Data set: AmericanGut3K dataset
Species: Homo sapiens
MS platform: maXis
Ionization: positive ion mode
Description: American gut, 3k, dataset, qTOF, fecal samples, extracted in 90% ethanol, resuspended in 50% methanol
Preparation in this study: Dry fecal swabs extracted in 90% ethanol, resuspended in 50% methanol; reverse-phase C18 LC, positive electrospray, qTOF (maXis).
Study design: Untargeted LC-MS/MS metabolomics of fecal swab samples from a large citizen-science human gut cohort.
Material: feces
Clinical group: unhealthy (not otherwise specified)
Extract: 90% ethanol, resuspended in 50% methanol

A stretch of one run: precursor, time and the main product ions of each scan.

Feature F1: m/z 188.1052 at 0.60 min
{"msms": [[100.930,53],[102.043,110],[113.961,80],[117.926,60],[119.971,100],[121.966,123],[126.971,80],[128.946,153],[129.959,116],[130.084,106],[136.079,100],[139.101,116],[141.074,73],[142.962,80],[143.071,90],[146.996,70],[152.063,63],[152.982,110],[161.114,83],[163.938,86],[165.052,96],[181.950,66],[188.106,999]]}

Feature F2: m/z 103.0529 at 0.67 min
{"msms": [[77.037,110],[97.028,78],[103.053,999]]}

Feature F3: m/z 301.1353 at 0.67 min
{"msms": [[109.076,76],[116.068,79],[121.967,73],[121.987,87],[139.081,63],[154.041,60],[167.082,76],[168.065,71],[180.071,65],[184.024,63],[188.068,60],[206.101,82],[211.086,84],[213.084,128],[219.084,63],[224.110,114],[229.867,87],[239.104,93],[241.158,101],[242.120,142],[246.072,73],[256.123,68],[283.085,98],[283.174,84],[286.128,65],[299.079,65],[299.159,68],[301.136,999]]}

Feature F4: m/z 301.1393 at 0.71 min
{"msms": [[90.051,60],[133.085,71],[135.836,54],[136.114,78],[139.004,65],[152.033,58],[153.061,58],[165.064,105],[166.051,94],[166.082,138],[172.065,71],[177.082,118],[193.091,60],[199.087,60],[200.013,100],[209.058,65],[211.038,54],[211.072,105],[213.084,259],[235.019,54],[242.078,54],[257.074,138],[258.080,60],[273.180,56],[284.155,51],[289.063,51],[299.082,82],[301.139,999]]}

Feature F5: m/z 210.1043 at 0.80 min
{"msms": [[77.057,192],[78.061,41],[87.043,267],[88.048,40],[89.057,203],[103.037,999],[107.068,94],[133.088,83],[147.060,47],[148.076,38],[152.055,53],[162.093,43],[163.093,995],[163.981,45],[164.068,38],[191.086,177],[194.046,56],[200.085,53],[203.863,41]]}

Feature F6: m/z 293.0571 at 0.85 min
{"msms": [[81.029,68],[82.981,109],[115.007,245],[136.927,102],[139.088,92],[147.078,71],[149.052,88],[159.027,102],[167.985,122],[174.090,150],[187.052,88],[189.084,78],[190.039,82],[197.069,126],[203.046,75],[204.098,82],[207.052,143],[208.986,99],[221.074,296],[246.996,112],[247.047,336],[247.089,95],[248.053,95],[249.052,75],[257.947,88],[265.061,999],[289.017,112],[291.093,109]]}

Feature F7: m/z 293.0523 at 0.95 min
{"msms": [[81.032,50],[112.990,74],[114.036,47],[114.065,45],[115.005,99],[124.070,47],[133.019,43],[136.077,41],[140.068,54],[146.065,41],[159.029,111],[177.042,128],[189.041,47],[195.055,109],[199.078,66],[210.074,55],[215.067,45],[220.067,50],[224.857,47],[233.058,104],[247.046,463],[248.052,81],[254.939,85],[265.061,999],[266.056,88],[266.146,62],[275.096,45],[283.085,60]]}

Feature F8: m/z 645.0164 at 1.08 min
{"msms": [[252.969,571],[298.002,642],[383.981,452],[446.037,904],[451.213,476],[453.818,523],[458.461,808],[464.363,690],[473.881,571],[494.986,999],[530.928,500],[559.461,761],[603.081,404],[609.073,500]]}

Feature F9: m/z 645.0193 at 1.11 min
{"msms": [[182.110,472],[210.881,555],[311.836,500],[344.967,777],[378.024,860],[388.236,833],[425.733,472],[425.942,638],[427.126,472],[454.374,777],[458.793,472],[471.318,943],[476.444,943],[511.187,444],[534.979,500],[553.960,500],[558.993,638],[645.019,999]]}

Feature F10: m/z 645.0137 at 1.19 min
{"msms": [[176.070,359],[236.996,578],[262.020,421],[268.010,343],[275.896,343],[374.790,328],[392.961,546],[431.009,500],[460.000,375],[472.981,469],[491.034,375],[506.255,515],[542.839,297],[551.903,312],[561.597,437],[570.847,250],[582.170,359],[630.419,281],[630.448,437],[641.688,297],[645.007,999]]}

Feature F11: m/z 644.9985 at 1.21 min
{"msms": [[236.100,717],[256.049,641],[289.817,461],[305.152,563],[384.041,615],[408.428,563],[471.097,717],[503.959,512],[515.508,589],[530.032,666],[550.100,538],[576.839,692],[591.439,461],[592.418,897],[596.836,615],[597.989,461],[615.769,461],[620.466,512],[622.033,487],[641.896,717],[642.990,999]]}

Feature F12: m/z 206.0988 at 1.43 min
{"msms": [[118.064,127],[120.076,21],[130.060,44],[132.079,42],[142.061,55],[143.071,39],[144.078,116],[146.060,251],[159.090,48],[167.027,26],[170.061,36],[188.070,999],[189.072,94],[206.097,20]]}

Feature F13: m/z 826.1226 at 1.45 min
{"msms": [[115.076,75],[146.059,99],[182.970,84],[188.069,180],[205.097,135],[236.059,105],[247.934,84],[290.014,63],[308.955,105],[314.025,96],[331.952,138],[354.855,63],[373.960,78],[396.379,69],[457.969,60],[473.007,78],[475.989,60],[477.986,69],[537.485,96],[540.495,66],[540.966,69],[550.772,81],[558.006,69],[621.935,81],[622.029,999],[623.030,90],[638.914,69],[741.479,72]]}

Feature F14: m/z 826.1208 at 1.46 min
{"msms": [[147.065,69],[188.072,238],[205.096,289],[206.101,107],[210.968,64],[227.079,72],[227.921,64],[244.921,61],[281.049,75],[290.926,61],[309.950,67],[347.007,61],[395.911,91],[477.990,69],[540.005,91],[565.353,72],[566.781,80],[595.885,64],[621.259,59],[622.029,999],[623.025,85],[643.946,67],[665.362,72],[668.475,59],[699.366,77],[744.415,69],[758.498,64],[764.811,83]]}

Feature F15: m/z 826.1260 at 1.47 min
{"msms": [[146.057,155],[188.074,165],[205.098,241],[222.900,73],[229.918,99],[268.922,86],[286.989,79],[287.941,92],[292.903,73],[309.972,89],[331.960,175],[348.039,76],[351.963,73],[354.316,73],[371.969,76],[398.952,86],[496.856,82],[501.885,76],[540.012,188],[592.895,82],[622.031,999],[623.025,307],[624.036,132],[626.117,82],[652.437,82],[698.598,92],[714.966,92],[747.028,96]]}

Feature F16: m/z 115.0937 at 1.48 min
{"msms": [[100.942,389],[115.093,999]]}

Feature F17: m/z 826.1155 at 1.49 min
{"msms": [[146.062,39],[188.070,326],[205.096,301],[206.098,81],[243.943,42],[351.955,62],[365.142,41],[376.118,44],[388.221,52],[477.992,88],[540.000,52],[540.992,47],[554.639,49],[558.012,37],[560.950,42],[601.879,42],[622.027,999],[623.032,153],[623.445,75],[624.002,60],[640.990,60],[644.005,54],[645.031,37],[670.556,42],[700.424,44],[750.996,49],[787.830,41],[795.183,44]]}

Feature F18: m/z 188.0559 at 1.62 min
{"msms": [[81.067,27],[109.073,35],[115.050,71],[117.056,32],[118.064,189],[123.049,52],[129.053,52],[133.922,36],[136.934,42],[141.055,65],[142.068,68],[143.070,85],[144.077,282],[145.078,42],[145.917,42],[146.059,999],[147.063,80],[150.035,35],[155.026,35],[155.059,42],[163.939,32],[164.949,36],[166.030,49],[169.048,48],[169.094,46],[170.060,29],[181.949,49],[182.121,30]]}

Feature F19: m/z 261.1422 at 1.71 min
{"msms": [[84.043,144],[85.050,27],[86.095,521],[87.098,32],[102.053,52],[130.047,148],[132.101,999],[133.103,91],[142.050,85],[152.090,22],[152.109,40],[154.931,24],[160.974,31],[170.120,33],[171.120,24],[178.900,28],[190.020,31],[191.118,28],[198.111,195],[199.112,45],[214.075,27],[236.988,43],[243.126,43],[244.081,24],[244.117,318],[245.126,83],[250.085,41],[259.115,31]]}

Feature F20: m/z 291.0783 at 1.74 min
{"msms": [[112.033,67],[115.005,104],[115.074,64],[116.961,67],[148.955,64],[153.112,62],[163.062,123],[164.085,70],[169.088,76],[176.074,101],[177.045,104],[187.024,64],[190.049,143],[204.096,81],[207.992,90],[231.061,70],[231.083,70],[244.015,73],[244.991,67],[250.126,78],[265.107,70],[273.033,78],[274.895,70],[275.114,112],[276.122,64],[289.087,688],[289.177,221],[291.081,999]]}

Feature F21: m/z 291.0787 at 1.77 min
{"msms": [[89.059,45],[95.016,35],[115.004,48],[144.102,45],[152.070,33],[153.070,34],[160.896,34],[165.050,34],[176.063,33],[177.041,44],[183.080,30],[187.095,31],[195.053,30],[203.059,46],[206.135,43],[207.077,36],[209.028,40],[213.080,50],[233.071,65],[247.119,49],[251.040,41],[253.084,31],[272.019,36],[275.114,55],[289.088,801],[289.132,71],[289.177,35],[291.081,999]]}

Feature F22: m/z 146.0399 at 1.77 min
{"msms": [[82.016,175],[91.018,158],[104.009,98],[113.036,279],[117.036,164],[119.034,355],[119.064,87],[121.960,98],[122.039,169],[123.016,109],[123.962,158],[126.042,279],[132.045,186],[133.034,704],[135.047,453],[137.004,87],[146.040,999]]}

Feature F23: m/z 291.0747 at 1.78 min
{"msms": [[86.060,60],[115.003,91],[141.019,66],[151.029,53],[159.029,96],[163.028,68],[163.119,60],[170.091,50],[177.045,51],[177.117,71],[192.992,60],[195.052,66],[195.099,48],[196.058,93],[198.941,61],[202.859,56],[228.058,68],[231.082,167],[232.993,50],[247.089,60],[262.282,60],[267.011,58],[270.168,68],[275.095,69],[275.119,91],[276.011,53],[289.088,999],[289.174,112]]}

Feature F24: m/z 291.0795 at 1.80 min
{"msms": [[115.009,32],[133.014,81],[140.000,27],[141.042,38],[153.091,41],[176.044,25],[177.041,66],[181.036,53],[181.062,30],[195.050,39],[196.056,24],[202.857,27],[206.081,31],[220.031,28],[221.066,153],[230.127,30],[247.093,58],[248.123,31],[248.989,28],[251.076,52],[260.088,39],[266.098,45],[275.111,80],[287.049,38],[289.044,35],[289.088,999],[289.177,40],[291.080,963]]}

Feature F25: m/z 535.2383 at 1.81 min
{"msms": [[126.051,29],[136.057,39],[185.007,26],[221.068,41],[251.087,42],[261.132,159],[262.138,27],[275.112,27],[287.025,41],[287.186,30],[288.061,35],[297.092,999],[298.095,141],[299.097,24],[339.887,39],[367.058,41],[388.849,29],[393.662,34],[395.203,30],[396.781,27],[438.096,40],[451.102,26],[469.485,34],[480.070,29],[508.662,36],[514.105,41],[532.172,30],[533.240,25]]}

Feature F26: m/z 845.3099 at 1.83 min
{"msms": [[225.109,87],[277.075,73],[297.092,999],[399.085,114],[415.017,62],[526.222,101],[545.023,83],[545.706,69],[547.500,66],[571.206,153],[573.197,94],[593.511,97],[594.161,97],[605.453,101],[617.100,83],[667.637,97],[691.387,83],[705.447,62],[711.959,66],[724.780,62],[750.569,66],[757.255,125],[787.969,55]]}

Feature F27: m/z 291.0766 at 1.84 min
{"msms": [[129.032,28],[133.017,19],[133.087,26],[151.029,22],[152.064,21],[163.030,21],[177.040,37],[182.079,36],[183.073,19],[187.028,26],[192.088,23],[195.048,31],[203.058,39],[207.049,43],[208.055,21],[221.069,103],[224.127,24],[228.096,27],[233.063,59],[237.006,18],[247.085,69],[251.079,44],[265.093,51],[275.109,19],[276.008,19],[289.088,505],[289.165,19],[291.079,999]]}

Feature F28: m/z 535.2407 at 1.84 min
{"msms": [[179.088,26],[195.055,22],[221.067,21],[261.130,160],[262.130,36],[297.091,999],[298.095,198],[347.398,21],[423.111,28],[489.274,28],[503.132,21],[514.213,25]]}

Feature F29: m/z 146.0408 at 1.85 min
{"msms": [[82.015,21],[91.021,50],[97.019,28],[104.032,49],[106.002,22],[113.034,84],[115.005,21],[117.040,55],[118.967,32],[119.975,23],[122.015,22],[126.042,234],[128.950,15],[132.044,27],[132.928,20],[133.030,107],[134.010,21],[135.049,57],[141.041,26],[142.036,79],[143.002,20],[146.040,999]]}

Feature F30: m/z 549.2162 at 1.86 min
{"msms": [[209.047,49],[244.970,63],[249.016,55],[249.967,47],[265.932,55],[275.109,194],[276.119,49],[277.086,206],[277.122,108],[291.077,157],[291.158,49],[297.091,999],[298.096,241],[336.990,57],[356.120,49],[377.253,51],[382.021,47],[414.056,47],[420.700,45],[438.048,57],[454.432,67],[466.032,57],[467.507,51],[478.908,55],[478.996,57],[503.462,61],[529.220,49],[546.975,47]]}

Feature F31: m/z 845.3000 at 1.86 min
{"msms": [[203.047,46],[229.104,92],[255.050,44],[287.101,34],[293.002,38],[297.092,999],[298.072,38],[298.112,34],[307.049,63],[335.040,50],[374.074,46],[434.002,42],[487.027,54],[539.105,54],[544.466,42],[562.323,42],[567.471,50],[571.196,419],[572.201,113],[573.185,61],[574.488,46],[656.565,36],[663.985,34],[680.049,46],[698.472,46],[705.048,40],[741.088,50],[827.246,63]]}

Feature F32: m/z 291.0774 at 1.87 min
{"msms": [[115.007,41],[130.063,26],[133.026,31],[142.990,26],[145.011,33],[151.029,38],[152.085,37],[159.027,43],[177.044,75],[182.085,80],[189.042,65],[195.053,53],[199.034,22],[203.056,22],[205.018,37],[207.052,43],[221.070,67],[227.197,28],[231.080,73],[239.093,25],[247.090,55],[251.080,23],[261.003,23],[265.093,49],[276.117,22],[288.934,28],[289.088,946],[291.079,999]]}

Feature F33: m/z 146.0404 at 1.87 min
{"msms": [[87.041,28],[100.990,48],[104.027,29],[113.035,129],[115.006,40],[117.038,31],[117.057,31],[118.999,63],[121.966,60],[122.018,69],[123.037,37],[123.053,49],[125.025,21],[125.043,43],[126.042,398],[127.044,51],[131.959,27],[133.034,165],[133.960,21],[135.048,81],[142.038,31],[146.041,999]]}

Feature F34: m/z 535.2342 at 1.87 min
{"msms": [[165.049,25],[207.057,21],[211.009,21],[261.131,137],[297.091,999],[298.094,118],[299.097,37],[417.173,28]]}

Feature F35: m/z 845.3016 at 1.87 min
{"msms": [[129.857,68],[149.011,39],[221.118,46],[237.042,39],[243.019,36],[256.865,48],[297.091,999],[298.101,94],[327.956,49],[331.966,49],[375.111,39],[453.921,63],[520.075,61],[542.050,53],[571.144,43],[571.193,162],[572.186,99],[596.458,37],[614.180,41],[626.238,37],[633.285,36],[687.109,51],[700.936,41],[739.493,43],[741.915,44],[771.573,39],[821.246,39],[845.299,109]]}

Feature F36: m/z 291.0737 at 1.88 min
{"msms": [[115.004,30],[159.030,39],[177.039,53],[179.035,28],[189.044,45],[192.768,24],[203.056,37],[204.059,22],[221.071,64],[222.081,54],[231.083,34],[233.067,24],[240.998,55],[265.095,52],[275.122,21],[289.041,30],[289.088,999]]}

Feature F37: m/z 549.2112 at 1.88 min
{"msms": [[83.046,84],[120.064,68],[156.088,77],[177.048,68],[180.895,63],[189.042,56],[195.212,54],[232.043,51],[250.856,77],[258.152,86],[258.990,70],[273.940,65],[275.060,63],[275.116,123],[292.080,61],[297.090,999],[298.090,137],[300.326,68],[301.058,49],[303.071,49],[308.822,58],[329.006,61],[371.098,51],[393.072,61],[428.121,58],[465.813,68],[507.973,51],[522.529,75]]}

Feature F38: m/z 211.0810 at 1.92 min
{"msms": [[96.042,38],[106.990,36],[111.040,71],[125.056,35],[126.066,210],[139.050,36],[143.086,50],[154.062,121],[157.029,50],[162.896,43],[168.127,43],[169.957,38],[186.977,42],[193.108,38],[196.059,87],[211.084,999]]}

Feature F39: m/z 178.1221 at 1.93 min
{"msms": [[84.958,76],[90.034,131],[91.052,168],[119.048,207],[130.998,122],[150.014,89],[169.045,108],[178.123,999]]}

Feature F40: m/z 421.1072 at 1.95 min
{"msms": [[123.063,64],[152.072,52],[187.006,82],[199.056,73],[199.091,71],[209.014,52],[211.076,66],[212.084,54],[222.114,71],[229.065,82],[234.986,54],[239.086,139],[289.181,57],[299.094,61],[308.121,47],[311.074,80],[325.001,57],[327.138,61],[343.083,71],[360.150,61],[369.119,57],[375.219,59],[400.053,68],[402.215,54],[406.187,64],[419.086,115],[419.151,52],[421.111,999]]}

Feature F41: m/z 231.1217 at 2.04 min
{"msms": [[102.050,190],[109.057,138],[120.929,172],[132.935,115],[141.062,132],[147.104,149],[157.098,149],[184.085,126],[186.088,339],[197.166,166],[204.106,258],[211.084,144],[214.028,132],[229.101,138],[231.121,999]]}

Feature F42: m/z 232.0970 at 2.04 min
{"msms": [[101.063,68],[129.109,70],[130.087,66],[132.055,45],[138.053,60],[162.056,66],[172.094,64],[175.085,41],[186.089,45],[186.114,41],[189.935,47],[195.067,62],[199.047,53],[204.103,68],[204.878,33],[208.129,62],[209.090,53],[214.139,43],[219.023,66],[230.068,68],[230.099,45],[232.095,999]]}

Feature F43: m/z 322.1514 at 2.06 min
{"msms": [[81.069,49],[86.095,72],[128.068,56],[141.061,42],[168.071,42],[169.050,44],[176.124,44],[177.091,60],[178.929,54],[182.077,60],[186.025,56],[190.058,60],[191.063,47],[225.971,54],[227.052,47],[230.085,112],[231.103,40],[233.102,60],[241.002,54],[259.111,60],[280.058,51],[280.164,46],[289.109,46],[291.133,46],[303.140,999],[304.140,79],[320.142,140],[320.199,44]]}

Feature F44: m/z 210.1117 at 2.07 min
{"msms": [[84.958,50],[96.043,59],[97.047,95],[106.069,59],[112.037,84],[135.028,59],[136.083,145],[150.008,92],[160.052,45],[163.075,75],[168.063,50],[168.997,100],[175.091,84],[178.122,89],[186.971,145],[188.068,98],[192.088,100],[198.059,95],[210.113,999]]}

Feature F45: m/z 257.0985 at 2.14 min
{"msms": [[84.041,51],[89.056,80],[107.044,57],[112.107,91],[133.083,77],[135.059,51],[154.067,102],[158.114,85],[175.021,63],[190.085,71],[192.121,68],[192.908,80],[194.880,60],[196.100,83],[201.028,54],[210.105,91],[215.916,51],[222.995,80],[232.852,65],[233.032,114],[237.051,60],[238.112,46],[239.112,65],[239.146,63],[247.095,68],[255.230,97],[257.097,999]]}

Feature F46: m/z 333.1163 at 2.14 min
{"msms": [[135.088,87],[139.060,103],[142.078,77],[151.084,87],[155.072,77],[162.049,125],[167.085,138],[172.053,77],[173.081,148],[196.812,84],[198.089,77],[208.038,77],[216.885,80],[230.060,80],[249.101,87],[251.086,77],[253.130,80],[261.009,80],[274.125,77],[289.124,199],[290.903,103],[293.946,80],[302.155,90],[312.024,84],[313.166,87],[317.002,90],[331.138,145],[333.115,999]]}

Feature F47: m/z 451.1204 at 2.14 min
{"msms": [[121.104,71],[182.969,98],[184.982,95],[185.062,65],[195.069,68],[205.109,82],[214.073,90],[229.030,71],[244.025,65],[256.000,87],[256.132,65],[257.190,87],[280.100,87],[286.908,112],[293.060,71],[371.110,93],[374.132,76],[384.188,87],[384.436,98],[385.048,73],[394.143,79],[395.962,82],[404.102,76],[419.145,68],[428.994,101],[432.095,95],[449.203,98],[451.126,999]]}

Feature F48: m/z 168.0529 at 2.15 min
{"msms": [[84.958,122],[84.995,32],[95.084,33],[106.066,17],[116.962,30],[117.035,20],[124.097,26],[125.985,42],[126.043,89],[130.046,27],[133.018,28],[139.051,173],[146.043,26],[148.057,83],[155.049,57],[160.056,27],[168.054,999]]}

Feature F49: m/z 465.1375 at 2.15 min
{"msms": [[87.044,97],[131.007,82],[133.981,97],[137.092,66],[185.094,100],[190.000,79],[193.131,68],[197.900,66],[218.099,74],[238.021,97],[238.904,82],[261.169,108],[266.094,84],[279.145,92],[283.115,105],[287.167,129],[291.908,68],[309.835,113],[310.164,97],[361.138,76],[392.214,68],[399.056,71],[399.208,66],[408.035,116],[416.078,76],[462.166,89],[463.224,66],[465.138,999]]}

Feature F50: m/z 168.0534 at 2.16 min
{"msms": [[84.960,13],[91.025,6],[113.034,11],[117.038,25],[123.088,11],[125.983,8],[126.041,84],[133.021,8],[135.047,10],[139.051,131],[141.878,5],[143.000,5],[143.996,8],[145.023,9],[146.043,22],[148.054,41],[155.046,9],[156.048,7],[163.025,10],[168.054,999]]}

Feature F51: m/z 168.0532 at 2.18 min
{"msms": [[84.958,14],[100.988,6],[104.029,14],[113.034,16],[117.038,18],[126.042,92],[133.031,9],[135.048,5],[139.051,134],[145.016,15],[146.040,23],[148.055,60],[151.026,7],[155.046,8],[163.026,21],[168.053,999]]}
